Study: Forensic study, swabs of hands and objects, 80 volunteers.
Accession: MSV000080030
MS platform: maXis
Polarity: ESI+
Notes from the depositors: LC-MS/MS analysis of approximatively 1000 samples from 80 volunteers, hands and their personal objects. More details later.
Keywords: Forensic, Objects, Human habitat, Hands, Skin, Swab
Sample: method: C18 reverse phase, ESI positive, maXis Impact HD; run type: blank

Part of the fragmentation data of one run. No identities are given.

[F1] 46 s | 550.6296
dominant: 526.989 550.631 531.496 484.167 115.962 344.960 528.991 518.483 186.993 266.914 380.927 527.511 527.470 332.909 380.888 131.971 518.986 530.772 319.937 519.466 527.982 506.754 151.981 162.005 233.948 545.951 113.963 116.964

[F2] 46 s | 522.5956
dominant: 522.590 498.501 507.505 453.952 453.190 439.520 510.538 341.230 75.975 308.796 498.731 499.020 499.505 206.926 440.975 247.924 451.494 478.471 484.836 515.780 442.475
intermediate: 245.941 266.872 402.277 511.014 401.672 500.002 259.875

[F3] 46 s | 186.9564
dominant: 119.975 163.970 183.969 141.963 128.953 145.957 163.950 159.969 186.955 96.961 153.956 140.026 131.976 145.929
intermediate: 119.947 163.960 181.026 146.960 181.951 163.003 128.969 160.964

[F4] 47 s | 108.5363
dominant: 87.005 90.888 96.006 96.875

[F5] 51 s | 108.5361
dominant: 88.028 96.022 87.003 88.086 97.029 87.953 90.961 88.054 87.868

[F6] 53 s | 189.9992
dominant: 167.968 127.010 162.008 156.071 179.105 184.039 182.981 125.984 84.955 172.111 99.043 172.996 169.066

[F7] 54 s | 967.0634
dominant: 922.011
intermediate: 691.743 442.467 449.052 527.690 336.969 923.015 434.931 472.943 758.280 229.922 962.983 339.990 617.199 650.072 678.993 855.239 565.969 703.509 250.910 248.918 924.004 558.771 822.212 816.977 413.951 657.993 921.806

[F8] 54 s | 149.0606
dominant: 149.062 131.928 88.011 131.882 84.959 131.996 89.060

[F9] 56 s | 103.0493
dominant: 88.024 84.959 97.022

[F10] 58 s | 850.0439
dominant: 808.003 808.041
intermediate: 809.009 724.651 324.977 630.890 440.007 655.960 675.974 726.198 809.997 281.049 248.908 257.936 319.667 319.915 544.981 337.224 543.951 394.880 443.048 695.953 245.935 239.041 299.914 518.814 676.964 671.292

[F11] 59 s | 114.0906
dominant: 114.089 97.102 96.082

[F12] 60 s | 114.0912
dominant: 114.090
intermediate: 94.120

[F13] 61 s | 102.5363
dominant: 88.022 97.029 79.016
intermediate: 84.957 100.037

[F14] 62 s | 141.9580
dominant: 123.076 113.964 116.966 131.973 82.026 141.957
intermediate: 118.108

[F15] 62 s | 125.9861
dominant: 84.959 102.989 99.031
intermediate: 108.997 104.016

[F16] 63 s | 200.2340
dominant: 188.123 129.951 95.091 137.064 159.972 200.235 131.985 155.077 102.091 149.980 176.017 115.976 131.967 176.986 182.981 181.984
intermediate: 177.977
minor: 195.029

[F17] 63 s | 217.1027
dominant: 125.989 217.107 176.928 190.001 143.999 157.086 154.983 207.057
intermediate: 147.032 159.967 112.048 151.937 211.946 204.963 210.767
minor: 204.056 210.095

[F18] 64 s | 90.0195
dominant: 88.024 87.009 79.017

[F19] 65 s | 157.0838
dominant: 157.081 113.865 111.966 141.957
intermediate: 133.975 142.030

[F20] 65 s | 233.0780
dominant: 233.076 222.154 187.028 217.109 167.941
intermediate: 155.072 211.937 103.035 205.008 215.130 191.932 211.139 160.990

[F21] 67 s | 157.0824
dominant: 157.081 111.968 106.987 128.018 139.037 124.995 107.001 121.064
intermediate: 104.008 78.949

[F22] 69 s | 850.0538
dominant: 807.996 229.925 676.981 293.086 580.040 539.699 729.352 675.992 809.016 693.977
intermediate: 509.178 543.958 379.407 346.024 850.061 245.935 808.970 769.786 236.956 364.999 695.960 359.935 615.033 431.938 476.963 563.956 678.936 562.239

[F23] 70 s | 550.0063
dominant: 540.498 115.960 321.931 538.000 338.097 247.924 440.374 526.976 415.048 255.061 156.976 164.961 218.933 505.167 477.567 518.995 441.004 189.938 265.154 229.922 313.209 329.180 232.797 400.664
intermediate: 248.914 523.006 521.398 531.395

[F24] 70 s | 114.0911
dominant: 114.092
intermediate: 97.037

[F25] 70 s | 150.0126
dominant: 150.012 130.970 119.026
intermediate: 91.058 105.040 128.018 132.002

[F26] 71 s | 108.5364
dominant: 95.031 96.010 86.004 99.925
intermediate: 101.019 98.932

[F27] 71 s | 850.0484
dominant: 807.996
intermediate: 809.013 431.947 254.963 581.995 339.927 712.539 159.055 535.127 543.988 588.034 636.966 419.177 444.128 676.002 760.087 509.748 788.998 808.962 808.097 675.959 441.130 564.008 536.369 716.130 850.041 362.887 805.980

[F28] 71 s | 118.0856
dominant: 118.086
intermediate: 103.522 115.513 116.532 100.023

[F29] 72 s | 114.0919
dominant: 114.093
intermediate: 97.028

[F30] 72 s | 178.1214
dominant: 178.121 113.058 91.056 160.077 159.003 150.014 119.041
intermediate: 131.000 143.996 161.984
minor: 127.131

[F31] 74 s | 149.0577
dominant: 98.999 132.004 122.018

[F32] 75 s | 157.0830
dominant: 157.085 111.023 139.082 130.080 86.023 106.991 139.105
intermediate: 139.967 116.973 112.122 97.069

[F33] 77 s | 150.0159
dominant: 132.004 146.998 146.031
intermediate: 84.959 105.959 150.016 122.022 128.023

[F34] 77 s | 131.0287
dominant: 112.039 119.026 100.041 113.958 120.990

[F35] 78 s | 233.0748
dominant: 191.951 113.058 186.990 217.113 147.121 159.007 191.040

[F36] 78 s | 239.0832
dominant: 239.085 209.081 211.954 95.081 227.117 81.074 165.165 217.128 159.068
intermediate: 218.031

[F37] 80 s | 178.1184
dominant: 178.118 155.892 150.026 119.047 159.015 91.052 156.949 155.994 147.037 158.967

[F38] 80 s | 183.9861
dominant: 159.970 141.960
intermediate: 97.969 113.960 84.961 147.993 173.051 143.955 103.045 95.085 123.044 177.982 160.965 160.986 167.104 180.018 125.024 162.003 131.975 116.974 115.979 125.983

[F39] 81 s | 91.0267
dominant: 88.024 79.017
intermediate: 79.734

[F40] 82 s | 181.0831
dominant: 159.969 129.976 141.964 113.962 157.975 97.966 121.029 141.829 127.143 156.136 160.971 131.971 140.971
intermediate: 162.010

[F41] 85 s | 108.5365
dominant: 95.013 87.003 90.952 96.016

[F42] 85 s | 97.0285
dominant: 96.043

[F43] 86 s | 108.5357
dominant: 87.005 77.024 99.013 98.015

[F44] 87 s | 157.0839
dominant: 106.987 95.973 125.002 141.101 155.045 122.106 99.075

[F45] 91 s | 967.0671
dominant: 922.011 922.004 922.115 222.006 592.757 677.946 546.522
intermediate: 480.796 456.942 467.210 588.337 504.354 790.012 593.648 922.997 675.976 566.929 352.995 735.732 684.853 922.361 941.001 114.992 926.562 881.953 657.982 926.253 415.036

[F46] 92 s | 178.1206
dominant: 178.118 150.016 167.074 131.000 114.973 151.083 172.950 159.972 99.122 132.003
intermediate: 89.072 123.083

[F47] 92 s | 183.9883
dominant: 141.958 159.967 143.996
intermediate: 125.983 155.000 116.972 115.898 162.008 167.110 171.968 117.976 137.094 156.961 113.965 133.065 97.970 97.987 177.939 114.966 118.943
minor: 159.922 178.082 107.939

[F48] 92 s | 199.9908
dominant: 181.122 93.072 168.093 181.151 117.937 123.111 183.102 128.942 99.085 159.969 95.095 133.991 199.987 140.038 169.045 135.137 93.993

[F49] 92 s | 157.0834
dominant: 157.085 131.039 114.943 112.006 155.040 95.083 140.947
intermediate: 125.000

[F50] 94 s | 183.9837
dominant: 141.960 97.971 142.958 113.966 159.969 101.137 98.966 157.084 177.972 109.105 161.967 179.976 162.010 122.957 142.977 125.027 153.049 149.096
intermediate: 160.984 102.918 125.990 131.971 140.043 143.996 170.971 145.005 158.149 84.955

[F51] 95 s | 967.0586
dominant: 922.012 922.993 677.969 830.286 134.989
intermediate: 385.003 383.963 545.969 429.702 500.557 276.951 565.964 405.013 546.950 410.343 927.954 544.776 83.021 494.845 507.475 570.969 606.063 248.908 927.682 321.931 566.423 790.011 319.926
